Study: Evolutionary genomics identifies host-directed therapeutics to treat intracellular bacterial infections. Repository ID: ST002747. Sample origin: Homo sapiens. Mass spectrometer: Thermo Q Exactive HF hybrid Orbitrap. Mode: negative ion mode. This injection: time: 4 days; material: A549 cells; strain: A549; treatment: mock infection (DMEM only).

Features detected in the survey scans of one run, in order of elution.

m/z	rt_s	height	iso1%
958.809	502	2.2e5	73
704.657	502	2.2e5	66
776.641	502	2.1e5	53
359.154	502	1.8e5	-
756.637	502	1.8e5	-
718.648	503	9.2e5	36
740.642	503	4.1e5	44
864.650	503	3.8e5	-
998.704	503	3.3e5	-
760.624	503	3.1e5	-
778.620	503	1.7e6	53
787.643	503	4.8e5	56
661.627	503	3.1e5	-
782.653	503	2.7e5	-
301.794	504	4.3e5	-
738.625	504	3.4e5	-
796.669	504	2.3e5	-
678.644	505	8.7e5	62
939.719	505	4.7e5	-
1025.725	505	3.6e5	40
465.326	505	1.8e5	-
904.706	505	1.3e6	57
983.746	505	7.2e5	49
1038.736	505	5.5e5	-
959.702	505	4.4e5	-
684.458	505	4.0e5	94
1420.937	505	3.9e5	-
827.697	505	2.6e5	-
1391.899	505	8.1e5	76
982.753	505	4.1e5	-
986.709	505	2.1e5	61
662.609	505	1.9e5	-
907.678	505	1.8e5	-
676.626	506	2.9e5	-
940.723	506	1.9e5	-
1024.721	506	5.8e5	-
301.789	506	5.0e5	-
1039.740	506	3.1e5	47
679.600	506	2.1e5	-
969.730	507	7.2e5	52
1372.927	507	6.5e5	-
968.735	507	3.2e5	-
960.710	507	2.7e5	-
878.665	508	5.0e5	61
758.444	508	2.8e5	-
696.609	508	4.7e5	-
1012.721	508	3.3e5	64
626.549	508	3.0e5	-
818.467	508	3.0e5	47
835.457	509	3.5e5	43
954.758	509	2.9e5	63
586.328	509	2.5e5	-
633.344	509	2.2e5	49
736.649	509	2.2e5	-
1004.771	509	7.7e5	67
726.618	509	5.3e5	-
980.776	509	3.0e5	-
997.739	509	2.8e5	-
598.517	509	2.7e5	-
832.483	509	2.6e5	-
755.645	509	2.2e5	-
697.966	509	1.8e5	-
906.674	509	1.7e5	-
890.688	509	1.7e6	57
854.709	509	9.5e5	56
1419.930	509	4.8e5	-
933.688	509	3.3e5	63
999.709	509	2.9e5	42
395.266	509	1.9e5	-
900.717	510	1.3e6	-
852.651	510	1.1e6	60
1331.903	510	3.4e5	89
1030.787	510	2.0e5	-
996.735	510	5.3e5	-
982.719	510	1.8e5	-
822.615	511	9.7e5	59
902.726	511	3.2e5	35
472.240	511	2.5e5	-
708.529	511	2.2e5	55
981.781	511	1.9e5	-
780.568	511	8.4e5	66
1417.916	511	5.8e5	87
561.304	511	3.0e5	41
394.263	513	7.8e5	-
1379.900	513	3.2e5	-
367.244	513	5.2e5	-
695.585	513	1.9e5	-
466.303	513	1.7e5	-
712.575	513	2.4e5	58
1357.918	514	1.2e6	87
937.671	514	2.4e5	-
1380.905	514	2.3e5	52
369.241	514	2.2e5	-
802.635	514	1.9e5	70
699.627	514	8.2e5	50
1013.781	514	4.5e5	65
1445.947	514	4.4e5	76
738.592	514	4.4e5	48
718.601	514	3.2e5	-
798.640	514	1.7e5	-
735.617	515	7.6e5	52
721.601	515	5.2e5	55
711.573	515	2.5e5	-
922.654	515	2.0e5	-
793.622	515	1.8e5	-
682.637	515	2.5e5	51
672.608	515	2.0e5	51
936.667	516	4.3e5	-
716.669	516	2.6e5	-
792.620	516	3.5e5	-
669.617	517	1.6e6	43
668.614	517	9.0e5	-
834.630	517	7.5e5	60
758.679	517	6.4e5	52
694.665	517	5.7e5	-
761.631	517	3.6e5	-
913.627	517	3.1e5	54
642.597	517	2.8e5	-
891.643	517	2.3e5	-
729.636	517	2.0e5	-
748.618	517	1.8e5	-
763.660	517	1.8e5	-
910.654	517	9.9e5	64
1039.796	517	9.7e5	71
962.760	517	3.3e5	75
668.648	517	2.9e5	-
857.676	517	1.9e5	-
992.656	517	1.9e5	-
896.637	517	4.4e5	43
966.723	517	3.0e5	-
1405.916	517	2.1e5	-
717.652	518	1.7e6	-
881.723	518	2.6e5	-
652.626	518	1.5e6	47
901.710	518	1.1e6	65
1383.934	518	1.1e6	79
674.646	518	1.0e6	-
900.750	518	5.7e5	-
747.615	518	3.1e5	-
743.647	518	3.0e5	43
960.669	518	2.2e5	-
816.672	518	2.1e5	-
751.664	518	1.8e5	-
884.722	519	1.3e6	60
874.693	519	6.0e5	56
301.795	519	5.5e5	-
1478.286	519	3.8e5	127
744.617	519	2.4e5	-
726.657	519	2.0e5	-
680.556	519	1.7e5	-
808.426	519	1.3e6	41
1319.902	519	9.8e5	-
798.396	519	4.6e5	-
805.427	519	3.6e5	-
846.453	519	2.3e5	-
942.815	519	2.1e5	-
800.395	519	1.9e5	-
878.666	520	1.6e6	57
790.654	520	6.9e5	58
900.705	520	4.2e5	-
716.617	520	3.1e5	-
838.715	520	2.8e5	58
766.657	520	2.3e5	-
702.661	520	2.2e5	-
1361.264	520	2.1e5	105
760.515	520	1.8e5	-
1345.277	520	1.8e5	-
741.638	520	1.5e6	52
762.625	520	1.1e6	48
704.657	520	9.2e5	48
914.725	520	7.8e5	71
922.403	520	5.9e5	71
776.639	520	5.5e5	55
980.738	520	4.8e5	47
927.727	520	3.7e5	-
730.556	520	3.1e5	57
393.284	520	2.4e5	-
806.623	520	2.2e5	-
1342.885	520	1.8e5	-
1367.900	521	1.2e6	78
724.648	521	9.1e5	59
1320.905	521	6.9e5	56
940.739	521	6.4e5	64
1334.244	521	5.8e5	70
1065.811	521	5.6e5	68
749.643	521	3.5e5	-
1358.288	521	3.4e5	104
715.622	521	2.6e5	-
1471.964	521	2.4e5	-
1348.928	521	1.3e6	27
718.674	521	1.2e6	48
739.668	521	6.7e5	-
728.558	521	3.2e5	-
947.795	521	1.8e5	-
926.725	521	4.3e5	-
970.750	521	1.9e5	-
672.457	522	4.6e5	106
701.658	522	3.3e5	-
988.836	522	2.1e5	79
391.304	522	1.8e5	-
788.645	522	9.0e5	38
960.808	522	4.6e5	70
1409.954	522	4.4e5	91
974.823	522	4.2e5	78
914.786	522	3.1e5	-
223.028	522	1.9e5	-
946.791	523	2.1e5	-
481.490	523	1.8e5	-
988.776	524	5.5e5	72
645.451	524	2.1e5	-
916.740	524	5.9e5	71
1476.920	524	3.5e5	50
938.760	524	2.9e5	67
1456.912	524	2.5e5	-
945.736	524	2.2e5	-
1478.898	524	2.1e5	58
301.788	525	5.4e5	-
342.984	525	4.5e5	42
343.235	525	3.6e5	-
401.291	525	3.3e5	-
1373.133	525	3.0e5	-
343.248	525	2.7e5	-
1443.930	525	3.4e5	92
342.997	525	3.1e5	44
903.727	525	2.3e5	-
942.756	525	4.5e5	56
944.732	525	2.8e5	-
1409.880	525	2.2e5	-
1475.913	526	4.5e5	-
1372.741	526	2.8e5	-
890.724	527	2.6e5	-
1457.916	527	2.0e5	48
928.740	527	3.4e5	58
699.977	528	2.6e5	-
1503.935	529	1.8e5	-
1483.929	529	2.2e5	-
1398.750	529	2.0e5	-
1399.153	529	1.8e5	-
349.752	529	1.8e5	-
698.472	530	1.5e6	73
349.488	530	2.9e5	44
1435.896	530	2.5e5	95
349.739	530	2.5e5	-
1006.785	530	1.9e5	70
1447.961	531	1.5e6	96
812.656	531	1.5e6	58
1501.933	531	4.3e5	88
349.501	531	2.1e5	-
1482.928	531	2.1e5	-
1469.948	531	1.8e5	110
838.671	531	9.3e5	50
301.788	531	4.5e5	-
1504.914	532	2.0e5	82
1333.918	532	1.9e5	-
710.668	533	9.1e5	55
713.643	533	1.6e6	47
711.480	534	6.6e5	92
696.653	534	5.7e5	54
706.674	534	2.5e5	-
880.682	534	1.8e5	48
842.666	534	9.9e5	54
737.643	534	9.3e5	53
686.623	534	3.6e5	52
1381.916	534	2.7e5	91
1359.934	535	1.6e6	83
1527.949	535	2.4e5	86
680.657	536	1.3e6	52
684.636	536	3.6e5	30
1508.944	537	1.8e5	-
666.642	537	9.6e5	49
683.632	537	8.0e5	-
663.644	537	4.8e5	35
1436.970	537	3.0e5	-
751.659	537	2.1e5	-
1407.932	537	1.0e6	97
982.790	537	4.5e5	54
1032.802	537	3.7e5	66
692.472	537	2.9e5	101
633.344	537	2.3e5	-
754.689	537	2.3e5	39
752.680	538	9.6e5	-
705.653	538	8.0e5	37
728.632	538	7.0e5	-
738.663	538	4.8e5	74
724.488	538	1.8e5	-
1473.978	538	8.3e5	76
984.764	538	7.5e5	-
970.750	538	5.1e5	59
698.624	539	1.7e6	50
822.618	539	8.4e5	59
729.637	539	4.1e5	69
1014.737	539	2.0e5	67
932.735	540	1.6e6	62
709.654	540	1.3e6	-
918.719	540	1.1e6	65
692.657	540	8.3e5	-
753.683	540	4.8e5	-
985.768	540	4.3e5	37
662.646	540	3.8e5	-
746.680	540	3.7e5	50
1000.721	540	2.1e5	63
935.707	540	2.0e5	-
508.350	540	5.2e5	-
776.640	540	2.2e5	-
1008.803	540	2.0e5	68
394.263	541	7.4e5	23
1471.962	541	5.7e5	103
367.244	541	5.0e5	-
675.391	541	3.4e5	-
626.549	541	2.3e5	-
894.656	541	2.1e5	-
598.517	541	1.8e5	52
780.568	541	6.6e5	59
1433.948	541	5.2e5	99
559.347	541	1.8e5	-
1026.737	541	3.1e5	69
961.720	541	2.6e5	60
944.734	542	1.7e6	62
1040.753	542	3.0e5	69
936.707	542	2.1e5	-
509.352	542	2.0e5	-
1369.915	542	2.3e5	99
1499.995	542	2.0e5	84
369.241	542	2.0e5	-
941.735	542	1.9e5	50
880.682	543	3.0e5	53
1396.934	543	1.5e6	-
1349.941	544	7.2e5	32
595.543	545	2.3e5	-
860.513	545	2.1e5	-
1025.829	545	2.0e5	-
1348.937	545	1.5e6	-
686.974	545	8.0e5	45
343.488	545	1.8e5	60
1437.991	545	1.1e6	71
1504.952	545	4.1e5	42
359.153	545	2.3e5	-
450.315	546	6.1e5	-
1399.803	546	4.6e5	-
882.697	546	2.4e5	-
1399.704	546	2.2e5	-
720.616	546	2.0e5	-
737.632	546	6.2e5	-
256.083	546	3.4e5	-
764.582	546	2.1e5	-
623.574	546	2.0e5	44
686.472	547	7.6e5	48
777.594	547	5.5e5	-
1503.946	547	4.2e5	-
619.462	547	2.4e5	-
1400.226	547	2.3e5	-
350.005	547	6.4e5	41
1399.762	547	5.9e5	84
350.256	547	5.7e5	-
723.616	547	3.1e5	70
1484.943	547	2.4e5	91
350.242	548	7.5e5	21
301.797	548	5.7e5	-
806.628	548	2.9e5	-
445.354	548	2.6e5	-
724.990	548	2.6e5	-
358.151	548	1.1e6	-
349.992	548	8.9e5	42
891.681	548	7.5e5	-
298.130	548	7.3e5	16
778.596	548	3.7e5	-
763.578	548	2.9e5	-
738.635	548	2.8e5	-
835.618	548	1.9e5	58
772.647	548	1.8e5	-
749.631	549	1.4e6	56
746.632	549	6.8e5	47
1400.167	549	6.1e5	-
831.660	549	1.9e5	-
763.647	549	1.7e6	47
883.701	549	1.9e5	-
344.135	550	6.5e5	-
789.662	550	5.2e5	53
701.485	550	2.1e5	-
277.217	550	1.9e5	-
707.676	550	6.7e5	-
775.647	550	4.4e5	72
1438.915	550	2.1e5	-
1489.935	550	1.8e5	-
375.275	550	1.8e5	-
779.596	550	1.8e5	-
722.696	550	1.8e5	-
934.730	550	3.3e5	-
508.377	550	2.1e5	-
1464.002	551	2.8e5	-
720.690	551	1.4e6	57
706.673	552	1.2e6	-
703.674	552	4.4e5	44
942.755	552	3.5e5	68
1426.817	552	2.2e5	-
301.790	552	1.2e6	-
356.496	552	4.7e5	42
356.746	552	4.2e5	-
1427.193	552	3.0e5	-
672.417	552	1.9e5	-
